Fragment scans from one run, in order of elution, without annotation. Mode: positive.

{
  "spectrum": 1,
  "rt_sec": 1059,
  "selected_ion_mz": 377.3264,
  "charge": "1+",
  "mz_values": [65.8967, 111.0555, 139.1297, 144.1825, 159.1334, 177.1623, 195.1086, 221.2076, 222.0851, 231.7627, 244.3083, 249.2101, 304.3517, 305.3142, 321.2778, 342.2664, 359.2581, 360.3055],
  "intensity_values": [51, 33, 93, 24, 57, 168, 999, 95, 67, 34, 53, 70, 179, 93, 60, 139, 394, 226]
}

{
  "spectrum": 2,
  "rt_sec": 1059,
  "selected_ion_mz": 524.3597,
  "mz_values": [104.1069, 184.0732, 185.0769, 186.0775, 506.3521, 524.3618],
  "intensity_values": [37, 999, 322, 249, 30, 32]
}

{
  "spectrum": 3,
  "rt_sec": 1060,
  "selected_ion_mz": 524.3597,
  "mz_values": [125.0091, 184.0184, 185.0190, 186.0255, 339.3489, 478.4538, 479.4030, 496.4325, 504.4715, 506.3812, 507.4503],
  "intensity_values": [15, 725, 291, 170, 19, 24, 13, 20, 34, 999, 21]
}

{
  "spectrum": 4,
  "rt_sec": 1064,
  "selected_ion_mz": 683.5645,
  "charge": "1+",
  "mz_values": [172.1896, 198.1460, 201.9601, 212.1063, 228.1432, 230.1810, 256.1369, 269.2421, 276.2486, 280.1689, 292.1922, 294.2177, 296.2667, 354.3033, 386.3168, 507.4366, 607.4783, 625.4551],
  "intensity_values": [314, 297, 222, 186, 253, 316, 473, 142, 145, 999, 167, 943, 276, 467, 363, 130, 481, 719]
}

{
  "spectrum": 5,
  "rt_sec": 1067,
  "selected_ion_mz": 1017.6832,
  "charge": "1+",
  "mz_values": [104.1070, 124.9997, 184.0731, 258.1097, 478.3290, 496.3395, 504.3446, 522.3550],
  "intensity_values": [189, 16, 999, 12, 50, 253, 16, 59]
}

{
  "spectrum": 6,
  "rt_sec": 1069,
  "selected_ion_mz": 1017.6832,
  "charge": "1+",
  "mz_values": [478.3488, 496.3268, 497.3461, 504.3383, 510.3277, 521.7440, 522.3654, 523.3037, 536.3650, 625.4599, 626.4067, 679.3728, 958.5287, 999.6421],
  "intensity_values": [165, 999, 14, 124, 88, 30, 999, 20, 74, 438, 13, 81, 21, 10]
}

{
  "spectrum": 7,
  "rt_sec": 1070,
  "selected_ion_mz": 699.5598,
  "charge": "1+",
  "mz_values": [171.9809, 210.1758, 256.1782, 263.1206, 280.2790, 292.1417, 293.0895, 294.2484, 296.1735, 310.1430, 354.3138, 362.2375, 402.2171, 601.5286, 623.5468, 640.1858, 641.4526, 681.4338],
  "intensity_values": [110, 66, 142, 89, 151, 214, 93, 116, 180, 89, 105, 148, 73, 133, 111, 77, 999, 123]
}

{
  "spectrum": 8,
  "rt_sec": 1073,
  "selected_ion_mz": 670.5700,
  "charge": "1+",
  "mz_values": [184.0553, 243.2661, 278.3318, 282.1435, 390.1852, 402.1998, 422.4306, 512.5417, 518.3179, 529.5071, 544.4348, 567.3102, 620.4023, 633.3600, 634.4994, 638.4714, 652.2765, 653.4089],
  "intensity_values": [190, 165, 276, 144, 223, 159, 155, 154, 274, 135, 163, 131, 387, 125, 396, 128, 999, 318]
}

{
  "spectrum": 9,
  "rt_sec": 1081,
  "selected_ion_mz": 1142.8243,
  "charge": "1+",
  "mz_values": [245.0120, 387.4128, 475.7323, 517.5259, 518.4193, 519.5364, 578.7841, 592.5641, 827.7291, 857.2115, 861.5659, 867.5597, 916.4170, 1091.6416, 1106.6559, 1118.4470, 1125.7539, 1134.1470],
  "intensity_values": [228, 89, 194, 177, 999, 153, 126, 139, 186, 78, 89, 228, 116, 190, 121, 148, 136, 397]
}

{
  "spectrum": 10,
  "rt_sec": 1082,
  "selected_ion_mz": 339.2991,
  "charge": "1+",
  "mz_values": [163.1717, 165.1578, 170.1107, 185.1208, 193.1267, 201.2331, 231.1350, 244.0561, 249.2818, 251.1585, 266.2704, 267.1864, 279.7102, 283.2865, 293.0891, 302.9108, 305.2134, 322.3924],
  "intensity_values": [78, 29, 36, 82, 63, 128, 166, 31, 107, 58, 44, 999, 60, 30, 53, 228, 87, 212]
}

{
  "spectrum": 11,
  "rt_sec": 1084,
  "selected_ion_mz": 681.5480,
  "mz_values": [276.0452, 277.2221, 292.2418, 294.1949, 296.2352, 310.2314, 316.2141, 328.3042, 352.3853, 386.3975, 519.4050, 540.4274, 587.4921, 605.4553, 622.9109, 623.5491, 662.9675, 663.5768],
  "intensity_values": [52, 58, 191, 289, 53, 82, 56, 108, 55, 56, 131, 55, 56, 220, 94, 999, 61, 86]
}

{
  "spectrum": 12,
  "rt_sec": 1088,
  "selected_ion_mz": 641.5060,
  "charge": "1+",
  "mz_values": [197.1980, 243.1750, 278.9848, 325.2310, 342.3606, 373.2116, 467.3725, 500.2542, 538.2458, 539.3055, 541.0971, 553.4435, 578.8910, 582.2951, 584.5908, 585.3309, 605.7573, 623.5246],
  "intensity_values": [246, 250, 227, 253, 325, 244, 280, 272, 401, 254, 249, 528, 359, 665, 571, 326, 421, 999]
}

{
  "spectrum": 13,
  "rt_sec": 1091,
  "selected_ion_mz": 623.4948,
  "mz_values": [141.0344, 244.2029, 265.0096, 282.9778, 313.3405, 329.2025, 357.2046, 443.2759, 449.4855, 452.4119, 520.4578, 563.0069, 564.2165, 565.2839, 567.3362, 578.1295, 605.4679, 606.4738],
  "intensity_values": [138, 122, 139, 268, 137, 138, 160, 999, 170, 102, 102, 92, 122, 157, 143, 125, 771, 179]
}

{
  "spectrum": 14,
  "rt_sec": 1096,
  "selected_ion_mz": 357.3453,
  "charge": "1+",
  "mz_values": [113.1505, 132.9649, 137.9823, 206.0454, 231.1607, 245.0796, 250.2312, 266.9826, 268.0420, 268.9683, 269.9439, 276.3380, 283.1684, 284.2280, 295.1121, 314.1609, 339.2677, 340.2623],
  "intensity_values": [400, 251, 142, 126, 107, 179, 134, 124, 86, 316, 60, 117, 114, 358, 69, 94, 999, 299]
}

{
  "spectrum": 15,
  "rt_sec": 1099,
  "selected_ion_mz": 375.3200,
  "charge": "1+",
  "mz_values": [107.0683, 109.0684, 111.1181, 125.0287, 135.0640, 142.0338, 153.0292, 155.0243, 170.0932, 171.0380, 172.0525, 173.0719, 188.0729, 216.0891, 217.0929, 249.2307, 261.1966, 284.2303],
  "intensity_values": [106, 53, 47, 187, 124, 311, 45, 391, 88, 192, 885, 120, 999, 393, 308, 26, 57, 88]
}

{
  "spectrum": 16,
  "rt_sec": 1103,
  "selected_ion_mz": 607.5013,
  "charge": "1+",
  "mz_values": [137.0817, 180.1915, 265.1708, 269.2489, 293.9933, 319.1687, 320.2703, 356.3005, 362.9644, 463.2665, 464.4044, 533.3898, 550.2704, 551.4155, 567.3024, 573.3637, 589.3973, 594.7861],
  "intensity_values": [243, 437, 327, 821, 237, 326, 485, 282, 233, 571, 405, 894, 999, 568, 343, 348, 875, 409]
}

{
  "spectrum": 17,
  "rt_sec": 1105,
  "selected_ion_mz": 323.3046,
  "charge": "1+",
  "mz_values": [100.0573, 163.1159, 177.1422, 189.1709, 197.1623, 199.1010, 211.1485, 233.1396, 243.1542, 265.1486, 275.8513, 278.2523, 279.1065, 280.9725, 287.3342, 305.2983, 306.3734, 323.3055],
  "intensity_values": [81, 31, 63, 75, 34, 45, 126, 30, 55, 203, 129, 585, 33, 53, 124, 999, 291, 175]
}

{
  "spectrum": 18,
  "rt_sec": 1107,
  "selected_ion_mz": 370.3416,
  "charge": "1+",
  "mz_values": [106.0856, 116.9679, 118.9837, 138.0561, 147.1801, 159.0137, 192.8972, 195.0358, 211.0439, 220.1779, 262.0043, 268.9482, 310.9958, 327.0751, 328.0808, 329.0070],
  "intensity_values": [37, 270, 33, 27, 20, 45, 41, 999, 18, 22, 21, 54, 34, 27, 113, 43]
}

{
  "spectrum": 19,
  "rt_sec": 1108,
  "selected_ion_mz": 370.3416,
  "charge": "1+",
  "mz_values": [95.0978, 147.0108, 163.1748, 193.1723, 216.2171, 282.1794, 306.3605, 308.2289, 311.0130, 312.2447, 313.3592, 314.2626, 324.3903, 325.1689, 327.2743, 328.1341, 352.3242, 353.3482],
  "intensity_values": [82, 126, 109, 94, 86, 407, 119, 122, 97, 90, 137, 397, 126, 472, 89, 249, 999, 234]
}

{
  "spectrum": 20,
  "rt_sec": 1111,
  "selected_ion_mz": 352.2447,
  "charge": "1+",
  "mz_values": [107.0974, 158.1852, 193.9495, 202.1906, 218.0197, 223.0951, 237.1066, 237.9003, 240.2744, 253.0697, 270.2102, 299.2260, 306.1219, 317.2766, 318.1787, 334.3554, 335.2404, 342.0638],
  "intensity_values": [19, 50, 29, 28, 40, 24, 33, 59, 19, 30, 19, 30, 18, 186, 28, 999, 984, 46]
}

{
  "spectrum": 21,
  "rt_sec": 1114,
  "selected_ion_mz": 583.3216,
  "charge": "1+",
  "mz_values": [98.9840, 109.1007, 128.1385, 148.8589, 155.0099, 167.9796, 202.8539, 235.7632, 341.3041, 368.8763, 430.3641, 437.2035, 440.7919, 498.2556, 523.1274, 525.2729],
  "intensity_values": [58, 39, 31, 32, 495, 142, 32, 34, 244, 38, 39, 608, 34, 999, 66, 41]
}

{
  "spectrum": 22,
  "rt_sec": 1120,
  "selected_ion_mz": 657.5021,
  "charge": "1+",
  "mz_values": [209.1439, 225.2549, 262.0089, 342.0536, 378.2917, 379.1538, 390.9063, 391.8774, 429.2437, 467.4282, 509.4633, 524.2211, 547.4576, 601.2232, 611.8282, 614.2606, 639.2551, 640.0105],
  "intensity_values": [236, 155, 122, 129, 170, 214, 315, 119, 172, 329, 194, 139, 153, 126, 309, 147, 999, 131]
}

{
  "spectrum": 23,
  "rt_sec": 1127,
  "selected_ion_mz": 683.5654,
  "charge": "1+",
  "mz_values": [172.0582, 198.0776, 210.0834, 228.0622, 256.1485, 269.1396, 276.1550, 277.1176, 280.2164, 286.1231, 292.1740, 294.1807, 296.1855, 354.2606, 386.3125, 607.4908, 624.6082, 625.4669],
  "intensity_values": [230, 370, 208, 237, 213, 160, 144, 122, 533, 169, 195, 904, 247, 376, 185, 340, 244, 999]
}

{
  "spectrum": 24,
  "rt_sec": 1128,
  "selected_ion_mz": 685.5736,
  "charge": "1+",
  "mz_values": [172.1459, 198.1573, 199.1978, 212.0898, 256.1545, 280.1628, 281.2566, 282.1789, 294.1830, 295.1653, 296.1429, 355.2131, 356.2581, 429.0657, 430.0293, 609.5184, 626.1937, 627.4197],
  "intensity_values": [142, 167, 161, 133, 136, 229, 249, 168, 430, 420, 417, 258, 213, 271, 410, 523, 232, 999]
}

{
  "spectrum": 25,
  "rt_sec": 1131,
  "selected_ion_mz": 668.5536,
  "mz_values": [207.1721, 228.0884, 292.9452, 354.2289, 405.2113, 413.2757, 441.2231, 466.0350, 523.2892, 527.4727, 570.6960, 571.4615, 584.4263, 607.0921, 608.2173, 626.4963, 629.4771, 650.6587],
  "intensity_values": [110, 138, 168, 293, 300, 106, 624, 162, 122, 415, 778, 144, 320, 196, 318, 144, 218, 999]
}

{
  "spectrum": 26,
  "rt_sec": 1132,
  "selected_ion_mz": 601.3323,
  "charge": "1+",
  "mz_values": [128.8669, 131.0888, 229.1671, 255.7508, 261.1094, 265.1799, 279.2054, 379.3603, 428.3885, 499.4558, 527.5955, 531.4522, 543.2940, 544.4482, 545.6901, 582.6912, 583.6620, 584.8167],
  "intensity_values": [125, 104, 136, 101, 155, 60, 110, 89, 110, 132, 225, 65, 97, 104, 68, 168, 999, 246]
}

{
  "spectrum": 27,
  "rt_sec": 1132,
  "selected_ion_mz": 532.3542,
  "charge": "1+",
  "mz_values": [93.0697, 95.0857, 107.0857, 119.0856, 121.1010, 122.1045, 319.1087, 375.1714, 389.3054, 390.3078, 391.3110, 431.2341, 487.2965, 532.3519],
  "intensity_values": [10, 19, 11, 12, 17, 13, 40, 999, 74, 81, 398, 789, 274, 46]
}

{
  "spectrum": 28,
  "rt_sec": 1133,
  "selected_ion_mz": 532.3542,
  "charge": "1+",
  "mz_values": [248.1309, 277.0251, 293.9265, 354.3419, 360.6789, 391.3444, 431.3446, 432.0969, 458.2522, 486.7881, 487.5785, 488.4818, 500.4083, 501.4408, 504.4784, 514.0372, 515.3801, 522.8915],
  "intensity_values": [105, 103, 105, 108, 44, 170, 224, 51, 36, 231, 999, 37, 88, 132, 68, 150, 279, 131]
}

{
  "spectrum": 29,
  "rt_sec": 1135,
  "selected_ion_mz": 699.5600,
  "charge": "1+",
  "mz_values": [155.0880, 172.0672, 193.1185, 210.1541, 256.1491, 280.2183, 294.1510, 296.2884, 302.2394, 310.3054, 328.1796, 344.2693, 354.2828, 362.2988, 402.2840, 623.5602, 641.4271, 681.4885],
  "intensity_values": [66, 134, 75, 91, 60, 188, 203, 115, 54, 87, 54, 52, 136, 84, 148, 86, 999, 51]
}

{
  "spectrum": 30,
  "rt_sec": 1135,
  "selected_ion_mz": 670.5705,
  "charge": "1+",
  "mz_values": [177.9544, 196.1004, 228.9188, 255.2757, 308.3410, 341.3202, 377.3831, 386.4036, 404.2090, 432.3098, 435.3799, 497.3359, 498.3737, 524.2447, 559.4467, 567.1059, 583.3734, 640.3644],
  "intensity_values": [372, 186, 272, 217, 399, 484, 235, 535, 199, 632, 299, 400, 999, 301, 235, 276, 605, 262]
}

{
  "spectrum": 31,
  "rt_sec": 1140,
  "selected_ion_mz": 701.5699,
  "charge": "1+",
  "mz_values": [184.1064, 230.1540, 246.2452, 294.3066, 337.3737, 341.2740, 388.2175, 404.1852, 406.2724, 415.1948, 480.3645, 525.4272, 561.3145, 642.6430, 643.5060, 683.5020, 684.5715, 685.4122],
  "intensity_values": [516, 218, 154, 121, 145, 136, 347, 511, 262, 202, 164, 177, 138, 366, 999, 313, 434, 367]
}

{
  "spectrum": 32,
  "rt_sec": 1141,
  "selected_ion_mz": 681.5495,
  "mz_values": [177.1117, 202.1355, 210.1511, 220.1043, 230.1713, 280.3192, 285.2570, 292.1670, 296.2917, 308.1373, 310.2924, 328.2734, 344.2625, 384.3026, 487.0938, 605.5314, 622.6239, 623.5538],
  "intensity_values": [29, 30, 29, 27, 35, 52, 53, 372, 89, 64, 93, 34, 62, 29, 36, 37, 41, 999]
}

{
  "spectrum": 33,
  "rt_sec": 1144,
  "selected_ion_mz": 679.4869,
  "mz_values": [206.1507, 222.1780, 252.1936, 295.2615, 344.1269, 382.3222, 432.4786, 479.1816, 493.6563, 621.2387, 623.5991, 631.5772, 650.0656, 654.9142, 657.3871, 661.7962, 662.4970, 663.6910],
  "intensity_values": [280, 215, 275, 882, 361, 359, 280, 722, 400, 349, 503, 999, 247, 481, 327, 282, 851, 823]
}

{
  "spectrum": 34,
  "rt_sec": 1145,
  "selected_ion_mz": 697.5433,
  "mz_values": [294.2195, 296.2652, 308.1673, 354.3392, 360.1794, 400.3229, 599.5518, 600.6474, 603.4359, 607.4780, 621.5867, 639.4328, 651.4498, 652.3290, 653.2947, 654.1721, 665.4393, 679.4996],
  "intensity_values": [53, 74, 102, 48, 48, 45, 204, 50, 71, 43, 83, 999, 62, 641, 927, 59, 43, 51]
}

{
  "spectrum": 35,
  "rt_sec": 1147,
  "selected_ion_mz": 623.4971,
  "mz_values": [104.1064, 114.9292, 176.9930, 181.1213, 184.0729, 185.0764, 203.0524, 209.1156, 265.0078, 283.0184, 292.2277, 341.3041, 357.0558, 381.2931, 443.2525, 461.2624, 605.3083, 623.4987],
  "intensity_values": [52, 47, 54, 62, 824, 130, 118, 71, 367, 836, 95, 504, 91, 56, 999, 254, 84, 697]
}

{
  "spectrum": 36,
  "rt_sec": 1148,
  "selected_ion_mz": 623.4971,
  "mz_values": [245.2399, 280.2260, 292.1367, 310.3197, 344.3911, 356.2192, 420.3662, 437.2672, 443.2875, 444.1967, 454.2784, 467.3972, 477.3656, 579.2232, 593.6226, 599.3816, 605.5385, 606.3642],
  "intensity_values": [97, 75, 444, 344, 241, 151, 90, 103, 999, 161, 98, 163, 78, 111, 78, 129, 399, 180]
}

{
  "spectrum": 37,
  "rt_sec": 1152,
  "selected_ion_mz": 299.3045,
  "mz_values": [121.0820, 144.9823, 151.1874, 164.0766, 187.1294, 199.1617, 220.1012, 227.0754, 228.0533, 229.1375, 243.2220, 253.2372, 254.2346, 263.2483, 264.2872, 281.1703, 282.1663, 291.2036],
  "intensity_values": [27, 44, 56, 32, 27, 70, 44, 72, 32, 35, 89, 132, 32, 63, 83, 423, 999, 29]
}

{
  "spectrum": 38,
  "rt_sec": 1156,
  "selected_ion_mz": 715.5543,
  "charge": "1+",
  "mz_values": [172.1306, 209.1908, 226.1451, 230.2852, 256.2429, 296.2440, 354.3163, 362.3010, 378.2716, 414.3474, 418.4078, 465.1759, 515.4659, 630.2817, 639.4462, 657.5820, 697.5084, 698.4513],
  "intensity_values": [46, 72, 60, 49, 43, 42, 36, 51, 144, 32, 35, 67, 74, 54, 62, 999, 79, 94]
}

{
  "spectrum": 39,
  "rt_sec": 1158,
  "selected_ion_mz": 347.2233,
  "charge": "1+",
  "mz_values": [137.0585, 165.9251, 170.1870, 180.0965, 203.9630, 206.0669, 207.2485, 217.2109, 231.2727, 262.8564, 264.1264, 265.0835, 290.3603, 291.0864, 311.2537, 329.2947, 330.2422, 331.1928],
  "intensity_values": [45, 16, 164, 19, 23, 433, 65, 12, 62, 18, 305, 190, 38, 41, 61, 119, 999, 609]
}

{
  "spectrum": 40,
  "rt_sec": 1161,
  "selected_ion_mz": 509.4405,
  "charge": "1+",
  "mz_values": [229.1130, 281.0599, 320.3514, 321.2558, 327.1302, 389.2893, 411.2367, 421.3398, 422.3173, 422.9401, 433.3644, 451.0849, 453.2942, 454.2577, 466.3007, 491.3194, 498.0689, 500.1445],
  "intensity_values": [66, 101, 78, 43, 67, 62, 74, 201, 999, 67, 112, 77, 153, 50, 44, 487, 59, 52]
}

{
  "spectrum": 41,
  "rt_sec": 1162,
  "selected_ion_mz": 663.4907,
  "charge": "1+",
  "mz_values": [245.0311, 318.2844, 320.1546, 366.2987, 396.8585, 463.4851, 465.2563, 468.3234, 482.1621, 483.2480, 505.1323, 551.1747, 607.3898, 617.4796, 627.3189, 645.4330, 646.3615, 663.4998],
  "intensity_values": [78, 130, 136, 169, 181, 111, 97, 130, 94, 159, 99, 197, 999, 156, 114, 199, 244, 874]
}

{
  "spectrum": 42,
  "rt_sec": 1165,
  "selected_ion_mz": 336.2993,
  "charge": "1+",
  "mz_values": [106.0187, 137.0926, 179.2155, 181.0424, 191.1349, 198.0585, 211.2319, 224.0886, 226.2239, 263.7340, 277.1158, 283.1900, 293.1268, 308.1367, 309.1511, 318.1861, 319.3360],
  "intensity_values": [70, 235, 101, 233, 278, 68, 45, 132, 52, 191, 118, 70, 76, 69, 152, 62, 999]
}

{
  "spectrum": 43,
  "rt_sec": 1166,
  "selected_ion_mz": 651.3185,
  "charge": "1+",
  "mz_values": [159.0190, 199.1776, 201.1290, 211.1290, 219.1964, 251.2025, 267.3229, 278.2923, 293.1596, 325.3034, 341.2587, 367.2851, 475.3813, 575.5492, 593.5305, 595.2836, 633.4526, 634.3848],
  "intensity_values": [23, 24, 35, 26, 322, 21, 30, 24, 39, 22, 184, 32, 23, 177, 88, 999, 82, 22]
}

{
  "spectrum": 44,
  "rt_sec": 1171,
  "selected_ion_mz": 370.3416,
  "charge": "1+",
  "mz_values": [90.0999, 152.0178, 200.2119, 225.1303, 242.9718, 257.0692, 282.2479, 288.2357, 292.2200, 310.0458, 313.0817, 314.2305, 325.2820, 326.2300, 328.1648, 329.0988, 352.2867, 353.3053],
  "intensity_values": [185, 191, 332, 311, 131, 184, 386, 144, 149, 243, 261, 348, 198, 137, 847, 568, 999, 203]
}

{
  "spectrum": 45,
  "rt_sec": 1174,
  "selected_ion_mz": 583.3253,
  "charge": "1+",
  "mz_values": [98.9838, 109.1007, 142.0259, 155.0100, 170.1532, 175.0600, 243.2045, 251.8734, 273.1798, 317.0605, 317.9200, 341.3037, 342.3071, 441.3169, 442.3232, 448.8646, 464.2220, 525.2716],
  "intensity_values": [67, 55, 154, 507, 59, 105, 57, 56, 567, 53, 72, 423, 309, 84, 999, 58, 124, 244]
}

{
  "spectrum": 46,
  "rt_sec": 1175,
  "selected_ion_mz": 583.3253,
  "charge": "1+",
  "mz_values": [302.2589, 334.1249, 341.3699, 342.0985, 356.1101, 373.7652, 417.9773, 455.3025, 460.3061, 481.1913, 499.2538, 519.3467, 523.5746, 524.4758, 537.4979, 564.3995, 565.3038, 566.4399],
  "intensity_values": [74, 27, 174, 48, 55, 29, 38, 46, 38, 37, 42, 106, 49, 50, 82, 124, 999, 46]
}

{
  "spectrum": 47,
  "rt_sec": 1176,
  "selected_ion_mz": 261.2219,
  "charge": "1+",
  "mz_values": [81.1097, 121.0945, 123.1061, 135.0355, 145.1577, 147.0724, 149.1111, 159.0759, 161.1075, 163.0799, 173.0049, 175.1950, 177.1761, 201.2010, 203.1591, 233.1551, 243.1646, 244.2281],
  "intensity_values": [26, 42, 31, 88, 30, 40, 131, 43, 90, 135, 64, 25, 68, 39, 25, 39, 999, 29]
}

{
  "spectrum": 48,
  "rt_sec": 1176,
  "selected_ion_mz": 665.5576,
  "mz_values": [164.9202, 180.0992, 184.0730, 194.1148, 206.1148, 207.1187, 220.1303, 222.1095, 223.1174, 224.1254, 236.1259, 252.1201, 266.1356, 296.1450, 297.1497, 336.2497, 350.2285, 352.2450],
  "intensity_values": [129, 353, 99, 999, 80, 46, 85, 56, 350, 147, 52, 46, 63, 91, 69, 137, 111, 362]
}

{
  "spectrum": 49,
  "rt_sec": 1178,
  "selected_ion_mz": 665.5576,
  "mz_values": [409.1196, 414.8723, 480.5826, 524.2741, 543.1193, 563.6096, 564.3329, 568.5407, 589.4557, 593.1584, 605.0634, 607.3991, 609.5269, 610.2987, 621.0488, 622.0822, 647.3753, 656.9019],
  "intensity_values": [239, 352, 219, 445, 534, 234, 409, 393, 580, 318, 822, 779, 309, 361, 528, 205, 999, 300]
}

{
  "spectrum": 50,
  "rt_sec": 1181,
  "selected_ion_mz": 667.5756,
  "mz_values": [198.9324, 308.9668, 402.1034, 404.1720, 465.2973, 505.4207, 525.2354, 531.3134, 535.3194, 573.4410, 582.3738, 595.2569, 606.2871, 609.5062, 611.1105, 612.2506, 623.7209, 649.3831],
  "intensity_values": [268, 302, 271, 263, 688, 215, 357, 337, 215, 352, 770, 280, 415, 406, 237, 207, 849, 999]
}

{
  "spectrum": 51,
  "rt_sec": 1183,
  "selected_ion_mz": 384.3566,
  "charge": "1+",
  "mz_values": [101.8805, 103.0751, 106.8608, 138.8661, 150.8152, 178.1722, 238.7968, 331.6679],
  "intensity_values": [301, 999, 330, 268, 295, 290, 293, 282]
}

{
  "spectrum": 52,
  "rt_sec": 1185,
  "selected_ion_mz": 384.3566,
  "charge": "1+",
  "mz_values": [74.9665, 168.1350, 191.1329, 202.1057, 230.7433, 243.2441, 252.0138, 260.1557, 294.1545, 296.3602, 305.1780, 324.2466, 328.3199, 338.2437, 348.9909, 353.4138, 356.3463, 367.4144],
  "intensity_values": [206, 999, 608, 109, 966, 470, 266, 207, 870, 120, 328, 189, 715, 269, 114, 365, 415, 136]
}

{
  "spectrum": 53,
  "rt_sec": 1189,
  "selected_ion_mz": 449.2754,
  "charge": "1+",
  "mz_values": [106.8585, 114.0449, 114.9930, 135.8349, 141.1718, 147.1173, 154.1216, 180.1391, 253.2070, 254.2980, 260.9916, 298.3498, 310.8629, 337.0229, 342.0135, 374.8625, 393.0851, 449.2763],
  "intensity_values": [52, 54, 58, 51, 59, 136, 137, 55, 62, 51, 611, 49, 57, 449, 59, 53, 999, 162]
}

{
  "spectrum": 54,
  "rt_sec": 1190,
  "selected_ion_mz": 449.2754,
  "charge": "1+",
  "mz_values": [261.0433, 273.1061, 323.3468, 330.1613, 333.1582, 337.0277, 375.0891, 377.2288, 389.2272, 390.9071, 393.0391, 394.4163, 403.3661, 407.2932, 413.2616, 414.3125, 431.3300, 432.3340],
  "intensity_values": [25, 27, 27, 28, 21, 26, 25, 24, 42, 16, 999, 37, 28, 35, 22, 27, 324, 66]
}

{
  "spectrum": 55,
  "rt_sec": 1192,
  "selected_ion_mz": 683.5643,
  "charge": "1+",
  "mz_values": [172.0676, 193.0729, 210.0799, 276.1839, 277.1854, 280.2024, 292.1813, 293.2115, 294.2086, 296.2244, 316.1394, 354.2651, 369.2872, 386.2945, 607.5315, 623.9914, 624.8237, 625.5250],
  "intensity_values": [192, 68, 161, 102, 98, 128, 82, 67, 612, 151, 160, 116, 51, 82, 129, 57, 165, 999]
}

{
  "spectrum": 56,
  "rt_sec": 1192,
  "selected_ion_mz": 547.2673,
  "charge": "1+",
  "mz_values": [220.9398, 308.3398, 313.8438, 339.9382, 434.2684, 435.4322, 454.9066, 464.1906, 483.3572, 484.4373, 485.2470, 488.3058, 490.4941, 491.1710, 503.3342, 528.4253, 529.4164, 530.4389],
  "intensity_values": [172, 72, 71, 187, 128, 71, 71, 74, 88, 125, 118, 69, 115, 865, 106, 149, 999, 485]
}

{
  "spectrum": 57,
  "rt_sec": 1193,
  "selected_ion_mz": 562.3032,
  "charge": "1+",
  "mz_values": [362.0592, 368.1305, 373.2036, 421.3727, 433.1203, 464.1755, 470.2042, 477.0948, 499.5098, 502.1300, 504.3096, 506.2083, 517.1456, 526.4382, 543.3688, 544.3928, 545.1787, 546.8102],
  "intensity_values": [219, 188, 159, 346, 446, 157, 226, 270, 198, 230, 437, 694, 299, 171, 414, 999, 256, 229]
}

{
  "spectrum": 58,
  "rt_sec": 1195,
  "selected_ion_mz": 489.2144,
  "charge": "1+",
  "mz_values": [377.0227, 433.1004, 434.0548, 454.4153, 470.3244, 471.3167, 472.3379],
  "intensity_values": [543, 999, 42, 18, 15, 38, 52]
}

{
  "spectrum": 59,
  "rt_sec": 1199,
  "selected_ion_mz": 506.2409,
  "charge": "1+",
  "mz_values": [97.9176, 184.1946, 202.1990, 240.0515, 282.0829, 304.1981, 305.1069, 316.1939, 321.2298, 336.1966, 370.3394, 422.7956, 433.3011, 457.0237, 488.2835],
  "intensity_values": [365, 201, 417, 226, 116, 714, 131, 443, 106, 375, 62, 122, 223, 288, 999]
}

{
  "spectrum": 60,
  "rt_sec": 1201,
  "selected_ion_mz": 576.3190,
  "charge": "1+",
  "mz_values": [235.0405, 253.1888, 263.0269, 307.1723, 397.2583, 411.2620, 433.2039, 435.3640, 461.4696, 491.0655, 513.3949, 531.2816, 533.3246, 540.5587, 541.5123, 557.6322, 558.5165, 559.3815],
  "intensity_values": [28, 11, 19, 50, 55, 47, 19, 15, 12, 17, 21, 999, 12, 21, 12, 64, 112, 36]
}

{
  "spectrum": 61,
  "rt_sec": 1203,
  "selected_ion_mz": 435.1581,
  "mz_values": [154.0704, 171.0472, 273.1605, 279.0708, 280.0628, 281.1343, 320.9354, 322.3002, 322.9205, 324.9032, 335.0884, 337.1533, 378.0388, 379.0400, 400.3142, 417.3397, 418.3497, 435.1642],
  "intensity_values": [431, 999, 48, 46, 54, 128, 150, 121, 480, 140, 88, 225, 199, 701, 65, 125, 840, 234]
}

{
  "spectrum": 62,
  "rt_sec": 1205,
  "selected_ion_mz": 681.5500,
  "mz_values": [210.1432, 226.0634, 256.2713, 280.2357, 292.1680, 308.2683, 310.2567, 344.2510, 354.1879, 467.4511, 481.2780, 488.2236, 605.6862, 622.9750, 623.6105, 625.6396, 638.5259, 663.3208],
  "intensity_values": [74, 77, 33, 40, 455, 48, 94, 91, 36, 41, 48, 35, 32, 290, 999, 33, 36, 53]
}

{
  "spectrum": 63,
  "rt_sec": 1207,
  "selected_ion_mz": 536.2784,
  "mz_values": [149.0446, 167.0550, 184.0729, 221.0840, 244.9978, 281.0505, 299.0611, 322.0314, 323.0326, 341.0178, 344.9754, 359.0282, 377.0895, 378.0942, 379.0956, 415.0357, 434.1564, 435.1587],
  "intensity_values": [568, 106, 999, 109, 56, 585, 720, 59, 62, 69, 208, 105, 82, 239, 346, 270, 388, 913]
}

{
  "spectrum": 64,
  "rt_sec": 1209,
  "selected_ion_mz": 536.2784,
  "mz_values": [184.0430, 281.0384, 360.2963, 374.2252, 433.1855, 434.1363, 435.1486, 473.8541, 475.3861, 478.4927, 479.3039, 480.3131, 491.2141, 495.1612, 503.0671, 504.2476, 518.2871, 519.1068],
  "intensity_values": [186, 245, 23, 22, 89, 461, 999, 25, 47, 44, 94, 151, 157, 107, 373, 27, 255, 866]
}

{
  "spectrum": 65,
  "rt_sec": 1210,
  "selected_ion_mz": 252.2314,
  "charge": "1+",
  "mz_values": [122.1518, 154.1651, 161.0284, 165.9583, 174.9525, 178.1080, 189.1096, 191.8773, 193.0702, 206.0489, 207.1479, 208.0220, 214.8640, 217.1657, 223.9760, 225.0399, 234.1612],
  "intensity_values": [292, 201, 223, 130, 999, 373, 131, 201, 446, 666, 421, 524, 99, 169, 199, 305, 590]
}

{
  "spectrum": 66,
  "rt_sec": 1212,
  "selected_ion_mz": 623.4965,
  "mz_values": [109.0999, 128.9528, 170.1162, 184.0728, 231.0877, 247.9557, 279.2320, 283.0187, 292.2266, 295.3192, 296.2582, 310.2350, 341.3003, 373.2106, 392.2912, 443.2508, 482.3552, 506.3896],
  "intensity_values": [274, 306, 412, 999, 332, 295, 326, 871, 699, 281, 533, 364, 292, 592, 305, 861, 491, 336]
}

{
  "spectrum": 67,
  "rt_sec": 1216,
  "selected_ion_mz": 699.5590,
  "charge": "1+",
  "mz_values": [210.1057, 213.1246, 275.1624, 332.2402, 362.2254, 505.3938, 558.5029, 579.6024, 601.6266, 614.2092, 615.4326, 636.2974, 639.1394, 641.4742, 642.9983, 654.4494, 656.3844, 681.4562],
  "intensity_values": [68, 95, 87, 114, 120, 76, 59, 82, 712, 82, 82, 68, 162, 999, 272, 113, 69, 202]
}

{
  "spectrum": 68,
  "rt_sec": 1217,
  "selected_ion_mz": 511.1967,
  "mz_values": [184.0343, 185.0641, 365.2718, 455.1397, 456.0962, 492.3687, 493.3639],
  "intensity_values": [104, 29, 24, 999, 17, 120, 391]
}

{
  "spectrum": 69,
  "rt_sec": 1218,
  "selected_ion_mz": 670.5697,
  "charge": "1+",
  "mz_values": [319.3240, 358.1703, 386.4080, 430.2497, 444.3201, 449.3262, 526.4083, 539.6768, 555.4456, 562.3552, 573.6385, 583.2732, 585.0428, 611.3477, 634.2602, 638.1068, 652.4755, 653.4582],
  "intensity_values": [242, 354, 281, 256, 183, 239, 174, 235, 245, 219, 192, 313, 502, 395, 210, 244, 999, 459]
}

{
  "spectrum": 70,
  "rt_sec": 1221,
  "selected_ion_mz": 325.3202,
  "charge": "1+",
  "mz_values": [134.9958, 151.0311, 171.1458, 217.2100, 227.0896, 235.1357, 241.1648, 253.1523, 255.2034, 265.1844, 271.2987, 279.1646, 280.3095, 289.2964, 290.2241, 297.1458, 307.1945, 308.1531],
  "intensity_values": [36, 51, 62, 121, 38, 119, 38, 999, 64, 35, 76, 59, 171, 121, 46, 71, 444, 96]
}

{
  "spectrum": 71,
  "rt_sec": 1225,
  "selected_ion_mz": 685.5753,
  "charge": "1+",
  "mz_values": [172.1742, 281.1489, 282.3114, 294.1985, 295.1805, 296.1975, 317.2556, 341.1357, 342.0774, 355.1111, 355.9977, 370.3336, 429.0804, 430.0094, 609.6292, 627.5654, 667.4242, 668.2482],
  "intensity_values": [109, 72, 66, 135, 77, 143, 69, 78, 70, 162, 160, 70, 430, 999, 206, 473, 135, 69]
}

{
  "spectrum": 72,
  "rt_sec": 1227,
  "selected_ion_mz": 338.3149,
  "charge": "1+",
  "mz_values": [109.1014, 157.1722, 205.1957, 249.2302, 250.2350, 280.2548, 282.2138, 320.2432, 320.3129, 321.8161],
  "intensity_values": [97, 62, 67, 73, 110, 69, 87, 64, 999, 55]
}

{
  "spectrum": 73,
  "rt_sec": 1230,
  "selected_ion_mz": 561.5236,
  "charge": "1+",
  "mz_values": [179.1996, 190.0541, 219.1664, 245.2405, 246.1971, 247.2364, 263.1628, 264.1816, 265.2281, 280.1906, 281.2083, 282.2010, 317.9286, 364.1826, 365.3279, 428.3014, 534.3063, 542.2678],
  "intensity_values": [14, 12, 16, 55, 94, 31, 128, 159, 76, 540, 999, 622, 22, 20, 54, 14, 12, 13]
}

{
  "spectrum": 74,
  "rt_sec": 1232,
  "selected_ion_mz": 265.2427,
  "mz_values": [111.0575, 121.0354, 123.1117, 124.0883, 135.1325, 137.0893, 139.0491, 148.1713, 151.0699, 165.1582, 176.1295, 177.1041, 178.1790, 181.1461, 191.1957, 221.0452, 245.2479, 247.2378],
  "intensity_values": [97, 75, 106, 42, 59, 37, 34, 54, 60, 41, 59, 140, 31, 52, 78, 32, 62, 999]
}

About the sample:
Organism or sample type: Mus musculus
Acquired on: LTQ Orbitrap Velos
Preparation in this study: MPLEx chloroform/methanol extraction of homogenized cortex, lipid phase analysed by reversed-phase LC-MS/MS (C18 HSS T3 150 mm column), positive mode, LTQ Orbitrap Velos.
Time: 6 days
Strain: C57BL/6J
Method: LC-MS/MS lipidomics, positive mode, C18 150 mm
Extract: MPLEx chloroform/methanol, lipid phase
Treatment: mock (PBS)
Material: brain cortex
Dataset: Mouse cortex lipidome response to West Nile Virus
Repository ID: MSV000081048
